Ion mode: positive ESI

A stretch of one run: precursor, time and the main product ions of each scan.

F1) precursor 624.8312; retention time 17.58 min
200.9398 / 9, 216.9225 / 15, 218.9187 / 8, 225.0534 / 43, 226.0535 / 10
226.0640 / 11, 226.9512 / 100, 226.9749 / 8, 265.0410 / 8, 274.9306 / 8
288.9259 / 14, 294.9393 / 8, 351.0035 / 10, 352.9037 / 24, 361.0317 / 13
362.9290 / 34, 374.0063 / 9, 420.8885 / 30, 424.8906 / 8, 430.9139 / 11
444.9839 / 8, 488.8680 / 12, 488.8982 / 8, 490.8484 / 8, 492.8976 / 10
554.9071 / 8, 556.8589 / 11, 569.3898 / 8

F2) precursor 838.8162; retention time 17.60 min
198.9562 / 3, 216.9211 / 3, 225.0531 / 7, 226.9525 / 100, 242.9213 / 4
294.9418 / 3, 330.8510 / 3, 334.9274 / 3, 361.0229 / 4, 361.0372 / 3
362.0286 / 3, 362.9204 / 14, 370.8698 / 3, 430.9201 / 9, 458.8648 / 3
498.9052 / 4, 564.9830 / 3, 564.9970 / 3, 566.8938 / 10, 572.8571 / 3
626.8035 / 3, 634.8736 / 4, 702.8624 / 8, 702.8693 / 14, 702.8808 / 10
703.8601 / 3, 768.7476 / 3, 770.8472 / 5

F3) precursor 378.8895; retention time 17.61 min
195.1213 / 100, 197.0099 / 24, 208.0804 / 23, 208.8806 / 70, 208.9270 / 23
209.8840 / 23, 213.9956 / 24, 218.8745 / 31, 220.8823 / 24, 226.9004 / 54
242.9025 / 27, 242.9359 / 24, 244.2093 / 24, 251.0442 / 47, 253.1017 / 24
254.8972 / 41, 266.9384 / 27, 294.9325 / 23, 296.9325 / 58, 297.1634 / 33
312.3004 / 24, 322.9894 / 24, 323.3389 / 23, 337.9768 / 45, 338.0230 / 31
338.9767 / 39, 362.2919 / 27, 376.2849 / 27

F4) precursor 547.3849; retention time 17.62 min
211.0251 / 7, 226.9541 / 53, 267.0974 / 5, 270.9785 / 5, 272.9363 / 5
272.9412 / 7, 288.9169 / 8, 294.9329 / 6, 298.3399 / 5, 301.8140 / 5
305.1401 / 100, 305.1638 / 12, 305.1905 / 5, 306.1454 / 22, 318.7748 / 7
318.7897 / 9, 323.1485 / 24, 323.2284 / 6, 332.9071 / 6, 362.9315 / 15
365.1626 / 9, 381.7973 / 8, 419.3531 / 7, 426.8054 / 7, 430.9059 / 7
435.0543 / 8, 489.8079 / 19, 522.0585 / 14

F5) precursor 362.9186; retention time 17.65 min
203.8777 / 7, 208.8850 / 6, 212.9891 / 6, 225.0529 / 63, 226.0677 / 6
226.9515 / 100, 226.9690 / 27, 227.0510 / 14, 228.0861 / 9, 245.1192 / 7
251.1207 / 7, 259.0837 / 8, 274.8849 / 7, 282.9635 / 5, 293.0349 / 5
294.1759 / 6, 295.0929 / 6, 296.8653 / 7, 296.9814 / 6, 303.1065 / 6
306.9456 / 5, 311.1518 / 7, 318.2093 / 7, 324.0936 / 5, 328.0824 / 7
345.1372 / 6, 347.2135 / 7, 360.3162 / 6

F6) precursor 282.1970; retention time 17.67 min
197.0271 / 16, 198.0835 / 20, 198.9613 / 25, 199.0526 / 24, 201.0444 / 42
202.0520 / 68, 203.0738 / 100, 203.9323 / 16, 205.0115 / 23, 205.1956 / 24
213.1343 / 24, 216.9234 / 18, 219.0569 / 20, 220.0595 / 22, 242.1002 / 30
245.2271 / 22, 247.1774 / 16, 249.1887 / 19, 250.1417 / 19, 250.1702 / 70
250.1840 / 50, 254.9755 / 25, 255.1172 / 17, 263.1851 / 23, 279.0914 / 29
280.0868 / 64, 280.0996 / 77, 280.2585 / 27

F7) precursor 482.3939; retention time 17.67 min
195.1236 / 12, 208.8807 / 12, 216.9233 / 30, 219.1204 / 7, 225.0548 / 37
226.9520 / 100, 232.1685 / 10, 239.1524 / 10, 250.9849 / 8, 262.9244 / 8
268.9755 / 13, 271.1920 / 8, 281.9216 / 8, 283.1716 / 85, 283.1932 / 20
293.0428 / 8, 299.8108 / 8, 335.0340 / 9, 336.9238 / 13, 355.9188 / 8
364.7903 / 8, 369.1185 / 8, 377.0008 / 8, 387.9789 / 8, 423.1737 / 8
463.3808 / 15, 465.3810 / 19, 471.7971 / 11

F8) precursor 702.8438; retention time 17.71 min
198.9548 / 4, 216.9099 / 4, 218.9246 / 6, 225.0537 / 10, 226.0555 / 3
226.9503 / 100, 226.9754 / 13, 227.9599 / 9, 294.9346 / 4, 294.9399 / 6
300.9448 / 4, 333.0324 / 4, 361.0270 / 11, 362.9028 / 3, 362.9303 / 25
383.0063 / 3, 430.9153 / 54, 430.9791 / 4, 431.9176 / 5, 498.9084 / 11
498.9355 / 5, 502.9160 / 3, 512.8909 / 3, 522.9017 / 3, 566.8635 / 4
566.8901 / 16, 634.9099 / 4, 683.4894 / 4

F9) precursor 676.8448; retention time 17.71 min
200.9498 / 74, 200.9720 / 32, 201.9624 / 17, 225.0514 / 20, 225.0699 / 21
226.0509 / 28, 226.9514 / 100, 226.9726 / 29, 242.9203 / 34, 270.9903 / 22
281.9101 / 16, 299.2120 / 18, 306.9193 / 18, 327.0010 / 21, 333.0291 / 36
334.9181 / 21, 336.9237 / 38, 336.9673 / 16, 361.0335 / 15, 362.9238 / 26
404.9123 / 83, 407.0146 / 17, 430.9099 / 46, 472.9120 / 30, 474.9422 / 27
496.9834 / 18, 540.8824 / 19, 663.4587 / 37

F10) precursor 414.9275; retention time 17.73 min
200.9506 / 8, 201.8630 / 9, 207.0197 / 8, 208.8895 / 10, 210.9810 / 8
219.1725 / 8, 225.0607 / 15, 226.9494 / 100, 227.0078 / 8, 257.0549 / 8
258.9971 / 9, 267.1485 / 8, 269.0112 / 13, 277.9441 / 7, 288.9196 / 9
301.1389 / 25, 307.0034 / 9, 311.0411 / 7, 345.0741 / 11, 367.8960 / 7
385.7869 / 7, 385.9930 / 10, 387.9801 / 25, 387.9941 / 18, 388.0573 / 7
389.0138 / 8, 395.2857 / 7, 413.2675 / 50

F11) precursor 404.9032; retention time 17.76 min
195.1279 / 15, 200.9491 / 100, 200.9621 / 30, 201.0483 / 14, 202.9934 / 13
203.8820 / 15, 216.9234 / 14, 216.9414 / 13, 217.9617 / 16, 224.0972 / 14
224.9918 / 14, 225.0547 / 37, 226.9489 / 23, 264.9537 / 15, 273.1340 / 15
280.1637 / 13, 288.9222 / 12, 312.0462 / 15, 315.0224 / 14, 333.9533 / 12
336.9280 / 21, 360.3209 / 20, 374.8609 / 13, 376.2938 / 12, 398.8607 / 13
402.0842 / 19, 402.2369 / 13, 402.2768 / 14

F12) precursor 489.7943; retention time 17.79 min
200.9528 / 12, 208.8850 / 12, 216.9238 / 53, 216.9514 / 18, 216.9684 / 13
218.8802 / 10, 218.9236 / 24, 225.0523 / 65, 226.9377 / 40, 226.9519 / 100
231.1433 / 10, 237.0053 / 11, 238.9393 / 10, 266.0737 / 11, 266.8859 / 10
284.9652 / 10, 288.9208 / 50, 288.9743 / 9, 295.0403 / 10, 308.9846 / 12
320.9431 / 9, 327.0158 / 18, 352.9016 / 16, 394.9893 / 19, 411.3696 / 11
430.8445 / 11, 471.7972 / 13, 487.3614 / 10

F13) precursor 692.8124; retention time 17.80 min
200.9589 / 6, 200.9675 / 7, 216.9222 / 6, 218.9236 / 5, 225.0544 / 23
226.9490 / 100, 232.8988 / 5, 232.9091 / 6, 272.9359 / 8, 350.9989 / 6
352.8990 / 13, 352.9538 / 6, 361.0267 / 16, 362.9218 / 5, 365.0740 / 4
384.9463 / 5, 386.8534 / 6, 420.8878 / 20, 424.8790 / 6, 424.9000 / 13
430.9126 / 14, 452.8319 / 4, 475.8911 / 5, 488.8727 / 9, 554.9596 / 5
556.8555 / 9, 556.8753 / 5, 583.0148 / 5

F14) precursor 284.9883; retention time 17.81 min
199.0455 / 62, 199.0564 / 100, 201.2068 / 59, 201.9196 / 78, 204.0919 / 59
209.1904 / 59, 210.0836 / 76, 215.1751 / 46, 216.9234 / 73, 219.0569 / 51
223.2067 / 78, 225.1595 / 76, 236.1083 / 68, 243.1268 / 57, 244.2261 / 54
246.1100 / 65, 248.2737 / 73, 251.1790 / 54, 251.2032 / 49, 253.0992 / 68
265.2080 / 76, 265.2229 / 78, 266.1736 / 84, 269.2493 / 54, 282.1992 / 54
283.1618 / 86, 283.1747 / 86, 283.2314 / 54

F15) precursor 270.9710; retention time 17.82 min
197.1281 / 22, 200.1160 / 20, 206.1989 / 10, 210.0836 / 15, 212.0518 / 13
212.0897 / 15, 212.2569 / 8, 215.1504 / 7, 225.0513 / 100, 226.0541 / 25
226.0792 / 21, 227.0516 / 16, 229.1763 / 12, 229.9672 / 16, 247.8999 / 7
247.9554 / 9, 251.1668 / 14, 252.1212 / 10, 253.2502 / 22, 256.9420 / 8
257.0255 / 7, 269.2242 / 22

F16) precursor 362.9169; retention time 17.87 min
195.9585 / 6, 200.1615 / 5, 208.8827 / 9, 210.2035 / 6, 215.9145 / 5
224.9344 / 7, 225.0514 / 29, 225.0791 / 5, 226.0516 / 8, 226.0656 / 15
226.9506 / 100, 226.9694 / 22, 232.8594 / 5, 241.8550 / 9, 242.0301 / 5
243.0743 / 6, 243.2104 / 5, 246.9440 / 7, 247.8652 / 11, 253.8743 / 5
271.0105 / 5, 271.8604 / 8, 281.9087 / 7, 305.0364 / 5, 305.2450 / 5
307.2729 / 7, 317.9636 / 5, 361.3922 / 6

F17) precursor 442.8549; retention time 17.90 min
199.2227 / 19, 206.9558 / 20, 208.9757 / 20, 215.1122 / 19, 220.9574 / 21
225.0542 / 40, 226.9509 / 100, 227.9556 / 36, 232.9622 / 19, 237.1562 / 19
237.9843 / 18, 283.1335 / 18, 295.9508 / 20, 304.9642 / 19, 306.8908 / 40
315.1555 / 19, 315.1773 / 19, 331.9199 / 19, 352.2117 / 19, 383.7960 / 19
390.0198 / 27, 397.0437 / 24, 400.3938 / 21, 407.3525 / 23, 411.0188 / 21
428.8768 / 19, 440.2112 / 23, 441.2948 / 40

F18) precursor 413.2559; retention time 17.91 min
194.9363 / 18, 199.1276 / 9, 200.9506 / 15, 210.9832 / 11, 213.0025 / 10
225.0416 / 10, 225.0553 / 19, 225.0952 / 11, 226.9518 / 100, 271.1529 / 17
272.9524 / 14, 275.2708 / 12, 277.0607 / 13, 279.9178 / 10, 301.1428 / 11
305.2316 / 9, 306.9969 / 15, 345.0690 / 17, 345.0818 / 14, 346.0764 / 16
365.9549 / 10, 383.1246 / 9, 387.9818 / 15, 387.9867 / 19, 387.9931 / 18
395.3658 / 16, 397.8372 / 10, 411.3563 / 20

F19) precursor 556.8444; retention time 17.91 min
216.9250 / 29, 216.9431 / 12, 218.9210 / 12, 220.9365 / 11, 221.1427 / 10
225.0532 / 49, 226.0539 / 10, 226.9532 / 100, 226.9821 / 11, 274.8938 / 13
282.8905 / 15, 284.9071 / 9, 298.9554 / 9, 306.8958 / 9, 327.0153 / 14
327.9355 / 9, 330.8204 / 10, 336.9265 / 24, 352.8871 / 33, 352.9143 / 10
361.0313 / 14, 371.2252 / 22, 371.2469 / 18, 374.8919 / 10, 408.9174 / 9
420.8749 / 14, 430.9107 / 9, 486.8985 / 10

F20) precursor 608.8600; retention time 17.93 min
200.9524 / 100, 216.9336 / 9, 225.0536 / 56, 226.9520 / 96, 232.9017 / 12
232.9205 / 11, 246.9391 / 11, 253.0067 / 9, 268.9392 / 10, 270.9738 / 10
306.8893 / 11, 336.9283 / 93, 336.9505 / 14, 337.9319 / 11, 355.0702 / 13
361.0248 / 12, 403.9011 / 11, 404.9140 / 54, 420.8897 / 10, 430.9075 / 12
430.9309 / 10, 472.8816 / 13, 472.9000 / 26, 472.9217 / 13, 472.9398 / 10
484.9000 / 11, 496.9829 / 10, 540.8962 / 17

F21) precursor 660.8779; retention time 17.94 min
200.9572 / 14, 216.9279 / 7, 225.0506 / 33, 226.9510 / 100, 226.9735 / 22
242.9254 / 12, 265.0463 / 10, 282.9609 / 14, 309.0034 / 7, 318.9689 / 9
320.9568 / 7, 322.9618 / 9, 359.9790 / 8, 361.0315 / 18, 362.9240 / 40
383.0164 / 11, 388.9850 / 8, 398.8277 / 13, 402.9323 / 7, 430.9181 / 8
483.9170 / 9, 498.9167 / 9, 519.0350 / 10, 549.9346 / 8, 566.7429 / 7
584.8712 / 7, 657.4969 / 8, 658.5021 / 9

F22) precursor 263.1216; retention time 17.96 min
194.9334 / 12, 202.0262 / 11, 202.0966 / 14, 203.0757 / 100, 203.1046 / 13
204.1597 / 5, 204.2188 / 5, 205.0706 / 9, 205.0882 / 10, 205.1408 / 12
206.1176 / 12, 215.0494 / 10, 224.0812 / 9, 227.1300 / 7, 231.0316 / 13
233.0136 / 13, 244.0993 / 12, 245.0521 / 8

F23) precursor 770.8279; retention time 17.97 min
200.9539 / 3, 210.9794 / 3, 216.9223 / 5, 218.9165 / 4, 225.0507 / 13
225.0718 / 5, 226.9519 / 100, 226.9904 / 4, 242.9143 / 3, 242.9278 / 4
293.0344 / 6, 300.8861 / 3, 333.0336 / 4, 352.8976 / 3, 352.9081 / 3
361.0277 / 4, 362.9265 / 11, 383.0017 / 5, 402.9394 / 3, 404.7904 / 3
430.9122 / 22, 497.0045 / 5, 498.9023 / 20, 499.8941 / 4, 566.8683 / 3
566.8865 / 6, 626.7001 / 3, 634.8834 / 10

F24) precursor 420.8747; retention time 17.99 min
195.1856 / 9, 198.9603 / 14, 201.0396 / 8, 203.0697 / 8, 204.9215 / 14
204.9247 / 24, 204.9288 / 17, 211.2078 / 9, 215.1235 / 9, 216.9246 / 89
216.9414 / 20, 217.1263 / 9, 217.9257 / 21, 218.9199 / 24, 220.9346 / 11
222.2198 / 8, 225.0522 / 22, 226.9514 / 100, 227.9488 / 11, 239.1503 / 14
241.9992 / 10, 245.1252 / 12, 285.9662 / 11, 306.9564 / 10, 324.9567 / 11
345.0007 / 11, 419.2998 / 11, 419.3406 / 11

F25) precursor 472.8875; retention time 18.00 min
200.9512 / 100, 200.9780 / 9, 208.8847 / 8, 220.9415 / 6, 221.0029 / 5
224.9275 / 5, 225.0561 / 8, 226.9466 / 29, 226.9512 / 29, 228.9724 / 5
253.1065 / 5, 254.8853 / 5, 266.9384 / 5, 267.0946 / 8, 267.1154 / 8
268.8827 / 5, 269.9682 / 5, 285.9429 / 5, 294.9236 / 15, 312.0814 / 5
335.0843 / 10, 336.9283 / 18, 363.0645 / 5, 455.0637 / 5, 459.2739 / 8
471.3208 / 8, 471.3279 / 13, 471.3324 / 8

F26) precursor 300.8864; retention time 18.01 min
200.8996 / 6, 203.1221 / 11, 204.9391 / 20, 205.1276 / 16, 208.0230 / 16
210.0503 / 6, 217.1963 / 14, 219.1748 / 15, 225.1296 / 11, 226.1364 / 7
229.9069 / 10, 230.2250 / 11, 230.8921 / 7, 236.9323 / 14, 239.1145 / 13
239.8868 / 7, 240.1904 / 7, 243.1770 / 13, 245.1192 / 100, 245.1527 / 10
247.0980 / 7, 248.2447 / 11, 249.1138 / 9, 263.1280 / 15, 267.2010 / 22
267.2736 / 7, 269.1890 / 9, 269.9858 / 9

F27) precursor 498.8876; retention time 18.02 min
198.9570 / 1, 225.0547 / 19, 226.0561 / 1, 226.9524 / 100, 227.0000 / 3
227.0556 / 1, 228.9585 / 1, 254.8826 / 1, 283.1664 / 1, 283.1777 / 2
293.0410 / 3, 294.9411 / 5, 294.9776 / 2, 309.0223 / 1, 360.8743 / 1
361.0253 / 4, 361.0347 / 4, 362.0258 / 2, 362.9290 / 12, 430.9218 / 3

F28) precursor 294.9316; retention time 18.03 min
196.9153 / 8, 197.8896 / 8, 199.9125 / 11, 201.0070 / 12, 203.0693 / 62
204.0687 / 18, 217.1624 / 8, 218.8712 / 8, 221.1167 / 7, 222.0190 / 7
222.1171 / 8, 225.0524 / 100, 225.0676 / 13, 225.0791 / 7, 226.0504 / 30
226.8947 / 9, 226.9536 / 99, 227.0631 / 7, 227.1323 / 8, 232.1498 / 8
238.1520 / 7, 243.2104 / 8, 243.9462 / 11, 244.9970 / 9, 266.3035 / 9
293.1030 / 12, 293.1319 / 9, 293.2210 / 10

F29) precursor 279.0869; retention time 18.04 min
196.0056 / 10, 201.0484 / 100, 201.0823 / 8, 202.0414 / 8, 202.0588 / 9
203.0065 / 7, 203.0675 / 13, 203.0768 / 15, 204.0220 / 7, 205.0049 / 8
205.1145 / 9, 209.0819 / 5, 210.0459 / 8, 213.8971 / 6, 218.0951 / 7
219.0560 / 74, 219.8960 / 6, 220.0391 / 5, 220.0572 / 6, 221.1531 / 9
238.8778 / 7, 239.9437 / 7, 250.1828 / 7, 250.2966 / 7, 262.2571 / 7
273.9163 / 4

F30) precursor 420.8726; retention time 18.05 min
198.9117 / 13, 198.9604 / 17, 200.9484 / 14, 213.1366 / 13, 216.9214 / 81
220.9346 / 13, 225.0539 / 60, 225.0745 / 17, 226.9505 / 100, 226.9726 / 13
226.9893 / 13, 239.1523 / 23, 269.2593 / 13, 272.9409 / 13, 282.8854 / 15
285.9713 / 13, 288.9378 / 13, 293.9528 / 14, 300.8932 / 13, 322.9619 / 21
327.0185 / 13, 347.8556 / 14, 348.8144 / 17, 351.9963 / 13, 354.9924 / 15
364.9979 / 13, 367.9355 / 15, 403.7488 / 15

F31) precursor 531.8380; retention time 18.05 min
200.9523 / 34, 204.9895 / 9, 220.9346 / 11, 225.0478 / 23, 225.0587 / 35
226.9515 / 100, 294.0406 / 10, 294.0580 / 10, 294.9483 / 11, 312.8147 / 15
318.7939 / 10, 329.2143 / 9, 330.2141 / 17, 330.8170 / 11, 336.8008 / 22
336.9420 / 10, 361.0678 / 9, 362.9252 / 17, 381.8014 / 32, 408.7938 / 11
426.7946 / 14, 427.8004 / 11, 453.7888 / 15, 469.8122 / 9, 471.8657 / 9
479.9966 / 9, 489.8017 / 39, 507.8005 / 11

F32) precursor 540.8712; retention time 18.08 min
200.9533 / 92, 225.0505 / 44, 226.9535 / 55, 232.9096 / 8, 242.9228 / 7
247.0323 / 9, 251.1062 / 6, 267.0001 / 7, 270.9742 / 7, 284.9704 / 7
287.0881 / 6, 294.9193 / 17, 294.9410 / 7, 311.0384 / 10, 327.1960 / 18
327.2070 / 11, 330.8495 / 8, 335.0294 / 17, 336.9284 / 100, 346.9540 / 7
353.6842 / 7, 361.0247 / 14, 362.9232 / 12, 404.9170 / 23, 414.1001 / 6
428.9001 / 6, 430.9099 / 8, 472.9021 / 7

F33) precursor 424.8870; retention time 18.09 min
203.0737 / 18, 204.0744 / 2, 204.1094 / 2, 217.8600 / 2, 218.9153 / 5
220.9357 / 8, 221.0871 / 2, 225.0510 / 4, 226.9494 / 5, 239.1490 / 12
245.0392 / 2, 245.1173 / 100, 245.1571 / 3, 246.1222 / 16, 246.1401 / 2
247.1172 / 5, 253.9499 / 2, 255.9100 / 2, 263.1195 / 3, 286.1460 / 5
286.2043 / 2, 287.0337 / 2, 288.9167 / 11, 327.0075 / 2, 327.0462 / 2
331.9395 / 2, 356.0112 / 2, 391.3289 / 3

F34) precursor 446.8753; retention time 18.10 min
204.0766 / 10, 208.9555 / 24, 220.9346 / 12, 225.0477 / 25, 226.9506 / 52
226.9621 / 29, 226.9778 / 29, 228.9238 / 10, 240.9050 / 12, 242.9247 / 100
243.9407 / 27, 243.9558 / 12, 248.9326 / 10, 298.2411 / 11, 300.8905 / 10
309.0007 / 11, 310.8859 / 17, 317.8544 / 11, 320.9309 / 19, 322.8079 / 11
344.9837 / 11, 351.0061 / 11, 379.8268 / 15, 386.0816 / 12, 390.0470 / 11
402.9156 / 14, 428.7912 / 15, 445.3618 / 11

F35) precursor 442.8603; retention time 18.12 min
195.0638 / 26, 216.9008 / 34, 217.9730 / 28, 226.9506 / 100, 226.9628 / 52
238.9071 / 58, 241.0417 / 30, 242.1587 / 25, 260.8846 / 65, 272.1886 / 25
287.9161 / 27, 303.9041 / 36, 308.8979 / 48, 309.1003 / 25, 315.1610 / 25
318.9224 / 49, 321.8817 / 28, 332.9526 / 29, 344.9747 / 47, 346.9826 / 57
346.9895 / 68, 346.9949 / 48, 374.8342 / 26, 377.2416 / 26, 413.0510 / 26
440.2698 / 34, 441.2905 / 43, 441.3080 / 38

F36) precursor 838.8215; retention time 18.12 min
200.9470 / 10, 226.9514 / 100, 226.9728 / 12, 242.9213 / 9, 242.9836 / 5
288.9234 / 8, 293.0388 / 4, 294.9335 / 10, 294.9563 / 6, 296.8830 / 4
300.8996 / 6, 362.9254 / 16, 408.8802 / 5, 430.9146 / 16, 498.8969 / 5
518.8378 / 5, 531.9222 / 4, 566.8885 / 11, 593.8517 / 6, 614.7511 / 5
634.8290 / 5, 634.8698 / 11, 634.8762 / 10, 702.8541 / 14, 702.8833 / 8
703.8800 / 5, 770.8511 / 5, 770.9330 / 4

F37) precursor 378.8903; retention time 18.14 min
195.0851 / 14, 198.9527 / 12, 199.1622 / 11, 205.0838 / 11, 208.8833 / 43
208.8967 / 14, 208.9137 / 11, 223.9208 / 12, 226.0562 / 11, 226.8955 / 40
226.9505 / 38, 232.0744 / 21, 236.8781 / 18, 240.8955 / 11, 243.9678 / 12
245.0281 / 12, 250.0884 / 14, 254.8849 / 38, 254.9046 / 14, 264.9288 / 11
273.1238 / 11, 296.9379 / 18, 317.1779 / 12, 319.9648 / 11, 337.9718 / 100
338.9688 / 18, 339.9779 / 11, 361.3630 / 12

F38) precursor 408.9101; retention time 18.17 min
195.1251 / 100, 202.0784 / 24, 208.1268 / 24, 213.0293 / 27, 215.1257 / 27
216.8512 / 24, 222.2266 / 33, 226.1805 / 28, 226.9501 / 25, 231.1317 / 29
254.8850 / 27, 256.1795 / 33, 270.8517 / 30, 270.9752 / 25, 272.9450 / 62
274.0556 / 26, 277.1331 / 34, 287.8979 / 31, 292.9192 / 39, 300.8905 / 27
305.9247 / 25, 312.0381 / 26, 322.9784 / 33, 337.9994 / 26, 340.0598 / 25
375.9553 / 29, 380.7964 / 46, 401.7488 / 25

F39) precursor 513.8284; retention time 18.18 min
208.8838 / 28, 213.8893 / 23, 225.0589 / 22, 226.9505 / 100, 227.8929 / 19
232.9111 / 27, 242.9212 / 28, 267.9222 / 22, 267.9377 / 23, 285.8109 / 24
293.0431 / 33, 294.9395 / 19, 307.8004 / 23, 323.8373 / 23, 327.2089 / 47
328.2072 / 24, 330.8127 / 28, 331.9215 / 21, 336.8015 / 49, 350.9800 / 21
379.8074 / 23, 381.7968 / 35, 424.7969 / 36, 426.7898 / 77, 426.8186 / 22
453.7743 / 23, 471.8019 / 22, 489.8077 / 45

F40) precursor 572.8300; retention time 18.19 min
225.0542 / 22, 226.9508 / 75, 232.9075 / 56, 242.9257 / 26, 254.9070 / 26
300.8940 / 26, 318.7920 / 50, 336.8011 / 64, 361.0138 / 26, 368.8898 / 34
368.9049 / 34, 371.2210 / 24, 371.2336 / 25, 381.7950 / 34, 381.8093 / 36
398.8281 / 25, 426.7913 / 29, 436.8690 / 42, 436.8842 / 31, 458.8596 / 21
471.7928 / 100, 485.8385 / 20, 489.8004 / 76, 489.8155 / 52, 490.8101 / 26
503.8583 / 22, 504.8600 / 29, 521.8760 / 20

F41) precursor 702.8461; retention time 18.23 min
200.9540 / 10, 225.0504 / 5, 226.9530 / 100, 229.0396 / 4, 294.9383 / 16
300.9066 / 7, 322.8727 / 5, 354.8222 / 5, 361.0317 / 6, 362.8545 / 5
362.8703 / 5, 362.9232 / 10, 366.9853 / 4, 411.8696 / 4, 430.9139 / 51
432.8600 / 5, 438.8985 / 5, 497.9813 / 5, 498.8875 / 5, 498.9052 / 10
511.8584 / 4, 516.7881 / 4, 564.9973 / 6, 566.8843 / 6, 625.8951 / 6
634.8679 / 5, 667.5522 / 4, 699.4205 / 5

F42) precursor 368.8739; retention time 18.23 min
211.0677 / 9, 229.1740 / 10, 232.9059 / 100, 232.9902 / 10, 234.0733 / 8
234.9062 / 19, 234.9290 / 9, 245.1168 / 42, 245.1300 / 11, 245.1503 / 8
246.1242 / 24, 254.9027 / 25, 268.2631 / 10, 271.1869 / 9, 271.9664 / 9
272.9139 / 11, 285.9221 / 8, 300.8799 / 9, 300.8990 / 38, 300.9357 / 7
300.9967 / 9, 313.0340 / 8, 314.0586 / 8, 320.2086 / 8, 320.8910 / 10
324.8326 / 7, 329.9233 / 9, 363.2074 / 9

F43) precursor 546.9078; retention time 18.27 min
195.0198 / 14, 200.9506 / 20, 200.9601 / 14, 225.0523 / 11, 226.9519 / 100
232.9153 / 16, 254.9779 / 16, 272.9401 / 27, 286.9351 / 12, 290.7947 / 12
305.1368 / 80, 318.7872 / 38, 323.1428 / 18, 325.8126 / 11, 336.7983 / 62
336.8190 / 12, 336.9206 / 16, 362.8675 / 12, 381.7983 / 30, 398.8339 / 13
426.7923 / 12, 430.9075 / 15, 454.2878 / 11, 471.7967 / 58, 478.9327 / 19
485.8401 / 15, 489.8080 / 42, 490.8094 / 12

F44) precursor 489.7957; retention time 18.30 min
195.1172 / 12, 197.2334 / 16, 208.8790 / 29, 216.9246 / 56, 225.0541 / 32
226.9534 / 100, 235.9249 / 12, 269.9153 / 12, 272.9847 / 12, 287.8278 / 14
288.9232 / 40, 312.9636 / 13, 322.9756 / 12, 327.9188 / 12, 328.8342 / 12
352.9046 / 20, 353.8454 / 13, 381.7953 / 12, 385.0536 / 14, 385.9613 / 14
404.8199 / 12, 423.8209 / 14, 430.8652 / 20, 446.8041 / 25, 453.7877 / 13
461.9419 / 15, 475.7922 / 13, 489.7916 / 25

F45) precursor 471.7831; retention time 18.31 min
195.8749 / 22, 200.9520 / 100, 207.8742 / 20, 208.8806 / 19, 225.0556 / 30
226.8901 / 39, 226.9503 / 18, 226.9640 / 25, 240.8813 / 16, 246.1196 / 15
250.9164 / 22, 267.9326 / 15, 268.9027 / 33, 272.9872 / 15, 273.8985 / 15
276.9598 / 15, 280.9431 / 15, 283.1733 / 23, 283.8028 / 18, 284.9524 / 25
288.9252 / 16, 294.9223 / 66, 306.8531 / 34, 336.9645 / 15, 355.9015 / 23
389.0621 / 16, 411.3603 / 16, 431.0475 / 16

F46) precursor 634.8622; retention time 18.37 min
198.9570 / 12, 226.9547 / 100, 232.9135 / 16, 238.8956 / 13, 238.9079 / 13
248.9921 / 15, 250.8975 / 13, 268.9053 / 12, 268.9580 / 14, 285.8209 / 14
289.9353 / 12, 294.9200 / 29, 300.8958 / 17, 306.8932 / 24, 352.2412 / 13
362.9244 / 82, 381.8942 / 15, 397.8741 / 17, 421.8490 / 13, 426.7965 / 12
430.8623 / 15, 430.9125 / 37, 457.8960 / 16, 471.8619 / 26, 498.8301 / 22
566.7376 / 14, 570.8082 / 15, 614.8045 / 12

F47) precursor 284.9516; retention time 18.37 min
201.0656 / 61, 203.0130 / 83, 207.0880 / 47, 207.1144 / 83, 217.8600 / 75
217.9278 / 61, 225.0630 / 67, 227.0643 / 50, 228.9168 / 58, 240.1287 / 50
240.9501 / 56, 241.9611 / 56, 245.1120 / 64, 250.1828 / 78, 252.1455 / 92
253.8547 / 64, 254.7800 / 42, 255.2108 / 100, 255.8856 / 69, 265.2553 / 92
269.2845 / 72, 283.1154 / 39, 283.1541 / 61, 283.2674 / 50

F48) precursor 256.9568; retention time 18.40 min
194.9654 / 63, 195.0830 / 55, 196.1599 / 21, 197.0614 / 100, 197.9306 / 34
203.1788 / 50, 204.9479 / 55, 207.1210 / 74, 215.8245 / 26, 219.1158 / 68
219.1770 / 53, 223.1792 / 92, 225.0676 / 97, 229.7421 / 32, 240.1571 / 82
255.1931 / 39

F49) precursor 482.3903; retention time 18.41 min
210.9165 / 22, 226.9535 / 65, 229.8632 / 26, 239.1547 / 19, 253.9426 / 20
255.9027 / 21, 267.0984 / 20, 271.0810 / 19, 278.8956 / 33, 278.9633 / 20
282.8123 / 30, 283.1724 / 100, 285.1694 / 19, 300.8981 / 27, 301.2147 / 36
308.9523 / 19, 309.9271 / 20, 322.9549 / 25, 331.8948 / 26, 336.7985 / 38
346.8931 / 37, 363.8174 / 19, 381.8047 / 30, 382.8969 / 26, 390.9001 / 21
406.9016 / 21, 409.8341 / 20, 432.8359 / 19

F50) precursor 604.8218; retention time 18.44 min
194.9344 / 12, 206.9062 / 11, 216.9399 / 13, 219.0456 / 9, 226.0516 / 11
226.9532 / 100, 226.9696 / 14, 227.9405 / 9, 240.9326 / 15, 257.9220 / 9
267.9308 / 10, 281.9138 / 9, 292.9379 / 9, 294.9325 / 11, 306.8452 / 15
314.7318 / 9, 314.8614 / 16, 398.8326 / 10, 432.7372 / 9, 467.8552 / 10
472.9034 / 13, 477.8211 / 15, 503.8138 / 9, 503.8665 / 14, 535.6124 / 9
550.8862 / 9, 553.8375 / 11, 558.7611 / 9

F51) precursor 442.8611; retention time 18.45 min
226.9535 / 100, 227.8989 / 25, 229.1207 / 23, 238.9098 / 48, 242.9216 / 23
244.9299 / 24, 267.9272 / 44, 273.9061 / 25, 275.8731 / 23, 275.8960 / 27
276.9624 / 24, 282.8631 / 23, 286.8833 / 24, 299.1485 / 27, 306.8523 / 89
307.8743 / 24, 328.9258 / 27, 332.9191 / 25, 337.8671 / 29, 346.8637 / 40
366.3122 / 25, 370.8999 / 26, 372.9838 / 42, 378.8757 / 27, 385.0506 / 25
385.7952 / 26, 397.9837 / 24, 441.2932 / 60
